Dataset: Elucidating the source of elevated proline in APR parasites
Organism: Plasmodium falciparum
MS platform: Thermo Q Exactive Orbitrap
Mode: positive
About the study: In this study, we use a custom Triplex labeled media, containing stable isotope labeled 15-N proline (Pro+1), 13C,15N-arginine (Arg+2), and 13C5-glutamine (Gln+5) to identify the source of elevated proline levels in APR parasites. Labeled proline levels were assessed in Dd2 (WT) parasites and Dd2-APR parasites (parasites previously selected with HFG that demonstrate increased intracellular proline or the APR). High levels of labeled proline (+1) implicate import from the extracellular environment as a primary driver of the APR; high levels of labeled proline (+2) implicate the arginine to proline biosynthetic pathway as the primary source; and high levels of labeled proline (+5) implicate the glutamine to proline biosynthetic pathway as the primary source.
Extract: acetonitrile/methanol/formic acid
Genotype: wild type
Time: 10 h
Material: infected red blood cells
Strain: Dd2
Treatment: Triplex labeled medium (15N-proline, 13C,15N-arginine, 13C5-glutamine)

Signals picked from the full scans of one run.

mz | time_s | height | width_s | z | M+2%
205.098 | 389 | 1.8e6 | 4 | 1 | -
782.570 | 390 | 5.4e6 | 7 | 1 | -
780.555 | 391 | 1.8e6 | 5 | 1 | -
744.591 | 391 | 3.0e6 | 4 | 1 | -
742.576 | 391 | 1.4e6 | 4 | 1 | -
786.601 | 393 | 1.9e7 | 4 | 1 | -
788.616 | 393 | 1.8e7 | 4 | 1 | 10
428.374 | 393 | 3.8e6 | 4 | 1 | -
784.586 | 393 | 8.5e6 | 4 | 1 | -
84.508 | 393 | 3.1e6 | 2 | - | -
730.575 | 393 | 1.8e6 | 4 | 1 | 13
84.507 | 393 | 1.4e6 | 3 | - | -
774.601 | 394 | 7.3e6 | 5 | 1 | 12
772.586 | 395 | 2.9e6 | 5 | 1 | -
84.619 | 395 | 2.9e6 | 2 | - | -
760.586 | 396 | 1.5e8 | 6 | 1 | -
84.508 | 396 | 6.8e6 | 6 | - | -
84.619 | 396 | 2.8e6 | 5 | - | -
758.570 | 396 | 4.5e7 | 6 | 1 | -
762.593 | 396 | 1.8e7 | 7 | 1 | 4
84.284 | 397 | 1.9e6 | 6 | - | -
746.571 | 397 | 1.4e7 | 6 | 1 | -
756.554 | 397 | 9.0e6 | 7 | 1 | -
125.000 | 398 | 2.2e6 | 11 | - | -
744.555 | 398 | 2.8e6 | 6 | 1 | -
732.555 | 398 | 3.4e7 | 6 | 1 | -
184.074 | 398 | 2.2e7 | 11 | - | -
81.393 | 398 | 1.6e6 | 5 | - | -
734.570 | 399 | 5.3e7 | 5 | 1 | 10
730.540 | 399 | 5.7e6 | 5 | 1 | -
81.617 | 399 | 2.2e6 | 5 | - | -
128.131 | 399 | 3.5e6 | 1 | - | -
718.540 | 399 | 2.4e6 | 5 | 1 | -
720.555 | 400 | 8.4e6 | 5 | 1 | 11
166.087 | 401 | 2.5e6 | 4 | 1 | -
127.125 | 401 | 1.8e6 | 2 | - | -
120.081 | 401 | 2.2e6 | 4 | - | -
706.539 | 402 | 1.4e7 | 4 | 1 | 10
704.524 | 402 | 3.1e6 | 4 | 1 | -
173.131 | 402 | 1.7e6 | 4 | - | -
174.137 | 402 | 1.7e7 | 4 | 1 | -
128.131 | 402 | 1.1e7 | 4 | 1 | -
127.125 | 402 | 2.2e6 | 1 | - | -
728.523 | 402 | 2.0e6 | 6 | 1 | -
754.537 | 402 | 1.6e6 | 7 | 1 | -
100.076 | 407 | 1.1e7 | 16 | - | -
144.982 | 412 | 1.7e6 | 3 | 1 | 45
132.102 | 416 | 3.8e6 | 5 | 1 | -
86.096 | 416 | 2.1e6 | 5 | - | -
184.074 | 418 | 4.3e6 | 6 | - | -
74.096 | 421 | 2.5e6 | 5 | 1 | -
86.096 | 424 | 2.4e6 | 3 | - | -
731.607 | 427 | 3.5e6 | 4 | 1 | -
705.591 | 428 | 2.4e6 | 4 | 1 | 12
729.592 | 428 | 1.7e6 | 3 | 1 | -
90.977 | 428 | 2.5e6 | 1 | - | -
90.977 | 429 | 1.7e7 | 2 | - | -
703.576 | 431 | 8.9e6 | 5 | 1 | -
104.107 | 431 | 2.5e6 | 5 | - | -
226.952 | 432 | 3.1e8 | 9 | 1 | -
498.902 | 432 | 3.3e7 | 8 | - | -
566.889 | 432 | 2.7e7 | 7 | 1 | -
725.558 | 432 | 2.5e7 | 4 | 1 | 10
634.877 | 432 | 2.2e7 | 7 | - | -
363.930 | 432 | 3.6e6 | 8 | - | -
430.914 | 432 | 6.7e7 | 8 | - | -
90.977 | 433 | 7.9e7 | 3 | 1 | 1
236.072 | 433 | 2.1e6 | 8 | 1 | -
158.964 | 433 | 1.1e8 | 9 | 1 | 1
362.927 | 433 | 6.1e7 | 8 | - | -
294.939 | 433 | 1.4e7 | 8 | - | -
228.956 | 433 | 4.3e6 | 8 | 1 | -
499.905 | 433 | 2.9e6 | 7 | - | -
736.858 | 433 | 1.9e6 | 6 | 1 | -
702.864 | 433 | 1.8e7 | 7 | 1 | -
431.918 | 433 | 4.7e6 | 8 | 1 | -
635.880 | 433 | 2.5e6 | 7 | 1 | -
770.852 | 433 | 7.2e6 | 7 | 1 | 4
226.940 | 433 | 2.1e6 | 9 | - | -
132.003 | 433 | 1.5e6 | 6 | - | -
227.041 | 434 | 2.3e6 | 5 | - | -
723.542 | 434 | 2.2e6 | 6 | 1 | -
90.977 | 434 | 7.8e7 | 4 | - | -
226.964 | 434 | 1.9e6 | 9 | - | -
226.942 | 434 | 1.8e6 | 7 | - | -
185.115 | 434 | 1.4e6 | 11 | - | -
711.542 | 435 | 1.9e6 | 6 | - | -
226.861 | 436 | 1.8e6 | 2 | - | -
227.043 | 436 | 1.6e6 | 4 | - | -
226.913 | 436 | 1.6e6 | 3 | - | -
697.526 | 437 | 2.6e6 | 4 | 1 | 11
90.977 | 438 | 5.1e7 | 2 | - | -
100.076 | 439 | 8.6e6 | 5 | - | -
90.977 | 440 | 3.5e7 | 2 | - | -
100.076 | 440 | 1.0e7 | 1 | - | -
90.977 | 442 | 2.1e7 | 3 | - | -
162.050 | 442 | 2.0e6 | 4 | 1 | -
170.101 | 443 | 5.3e6 | 4 | 1 | 1
306.076 | 443 | 2.5e6 | 4 | 1 | 2
126.137 | 443 | 4.0e6 | 5 | 1 | -
80.131 | 443 | 2.8e6 | 5 | 1 | -
100.076 | 445 | 1.1e7 | 4 | 1 | -
100.076 | 446 | 1.1e7 | 1 | - | -
90.977 | 446 | 4.3e6 | 1 | - | -
164.930 | 448 | 6.6e6 | 3 | - | -
100.076 | 448 | 1.1e7 | 5 | 1 | -
142.948 | 448 | 6.1e6 | 3 | - | -
262.907 | 448 | 1.9e6 | 2 | - | -
91.057 | 449 | 2.3e6 | 2 | - | -
180.904 | 449 | 4.0e6 | 2 | - | -
158.922 | 450 | 1.9e6 | 3 | - | -
108.084 | 451 | 8.6e6 | 4 | - | -
196.878 | 451 | 8.0e6 | 9 | - | -
104.071 | 451 | 5.2e6 | 4 | 1 | 2
91.058 | 451 | 3.8e6 | 3 | - | -
90.074 | 451 | 3.1e6 | 3 | - | -
87.044 | 451 | 2.6e6 | 4 | 1 | 2
86.060 | 451 | 1.9e6 | 5 | - | -
183.996 | 451 | 1.4e6 | 3 | - | -
364.801 | 452 | 1.4e6 | 6 | - | -
122.925 | 452 | 3.9e7 | 5 | 1 | 15
212.852 | 452 | 3.0e7 | 6 | 1 | 22
206.886 | 452 | 2.1e7 | 4 | 1 | 22
290.848 | 452 | 1.6e7 | 3 | 1 | 28
174.896 | 452 | 8.8e6 | 7 | - | -
274.874 | 452 | 5.9e6 | 5 | 1 | 20
296.814 | 452 | 3.0e6 | 4 | - | -
380.775 | 452 | 2.4e6 | 4 | 1 | 38
190.912 | 452 | 2.1e6 | 6 | 1 | -
458.771 | 453 | 1.9e6 | 3 | 1 | 40
542.732 | 453 | 1.7e6 | 3 | 1 | 49
90.074 | 453 | 1.6e6 | 5 | - | -
135.067 | 455 | 2.7e6 | 2 | - | -
195.978 | 455 | 1.5e6 | 4 | 1 | -
228.989 | 455 | 2.9e6 | 3 | - | -
266.945 | 455 | 2.5e6 | 3 | - | -
261.929 | 455 | 2.0e6 | 3 | 1 | 24
223.973 | 455 | 2.3e6 | 3 | 1 | 16
130.050 | 455 | 2.1e6 | 3 | 1 | -
153.077 | 455 | 5.7e6 | 4 | - | -
148.061 | 455 | 4.2e6 | 4 | 1 | -
135.067 | 455 | 3.0e6 | 2 | - | -
518.302 | 456 | 1.6e6 | 4 | 1 | 8
562.328 | 458 | 1.9e6 | 4 | 1 | 8
181.962 | 458 | 1.5e6 | 4 | 1 | 15
188.069 | 459 | 1.2e7 | 4 | 1 | -
100.076 | 459 | 1.2e7 | 3 | - | -
150.113 | 460 | 3.9e7 | 5 | 1 | 1
151.116 | 460 | 2.5e6 | 5 | 1 | -
123.055 | 460 | 2.0e6 | 2 | - | -
504.286 | 460 | 1.4e6 | 3 | 1 | 6
100.076 | 461 | 1.2e7 | 2 | - | -
172.095 | 461 | 3.6e6 | 6 | 1 | -
123.055 | 461 | 2.3e6 | 2 | 1 | -
100.076 | 469 | 1.2e7 | 10 | - | -
90.091 | 469 | 2.6e6 | 4 | - | -
158.027 | 470 | 4.2e6 | 39 | - | -
348.071 | 470 | 1.6e6 | 8 | - | -
277.062 | 471 | 9.2e7 | 11 | 1 | 9
330.073 | 471 | 2.5e6 | 3 | 1 | 5
346.047 | 471 | 1.5e6 | 2 | 1 | -
132.066 | 471 | 4.9e6 | 3 | 1 | -
299.044 | 471 | 2.5e6 | 13 | 1 | 9
179.049 | 471 | 1.4e6 | 3 | - | -
327.130 | 471 | 1.4e6 | 3 | - | -
308.091 | 471 | 1.6e7 | 4 | 1 | 5
313.108 | 471 | 7.4e6 | 4 | 1 | 5
410.411 | 471 | 2.3e6 | 3 | 1 | -
370.165 | 471 | 1.7e6 | 3 | 1 | -
239.069 | 471 | 2.5e6 | 2 | - | -
546.191 | 472 | 3.7e6 | 3 | 1 | 11
515.162 | 472 | 1.9e7 | 7 | 1 | 15
551.208 | 472 | 1.7e6 | 3 | 1 | -
753.260 | 472 | 1.7e6 | 5 | 1 | -
500.191 | 473 | 8.1e6 | 8 | - | -
739.284 | 473 | 2.2e6 | 5 | 1 | -
239.106 | 473 | 8.7e8 | 5 | 1 | 4
477.206 | 473 | 1.5e8 | 4 | 1 | 8
737.286 | 473 | 1.2e7 | 5 | - | -
240.105 | 473 | 4.4e6 | 4 | - | -
501.181 | 473 | 3.6e6 | 7 | 1 | -
263.084 | 473 | 3.5e6 | 10 | - | -
715.304 | 473 | 2.1e6 | 3 | 1 | -
237.323 | 473 | 1.5e6 | 5 | - | -
240.909 | 473 | 1.5e6 | 5 | - | -
237.320 | 474 | 1.8e6 | 3 | - | -
261.088 | 474 | 7.6e7 | 9 | 1 | 1
499.187 | 474 | 4.3e7 | 7 | - | -
738.289 | 474 | 3.6e6 | 6 | - | -
384.395 | 474 | 2.3e6 | 5 | - | -
133.061 | 474 | 2.2e6 | 4 | - | -
106.086 | 475 | 1.9e6 | 4 | - | -
239.206 | 476 | 2.1e6 | 2 | - | -
84.081 | 476 | 1.7e6 | 2 | 1 | -
368.186 | 476 | 1.7e7 | 4 | 1 | 4
521.170 | 476 | 1.4e6 | 6 | 1 | 7
130.087 | 477 | 4.0e7 | 4 | 1 | -
84.081 | 477 | 1.8e6 | 1 | 1 | -
283.070 | 477 | 3.8e6 | 13 | - | -
239.148 | 477 | 1.8e6 | 2 | - | -
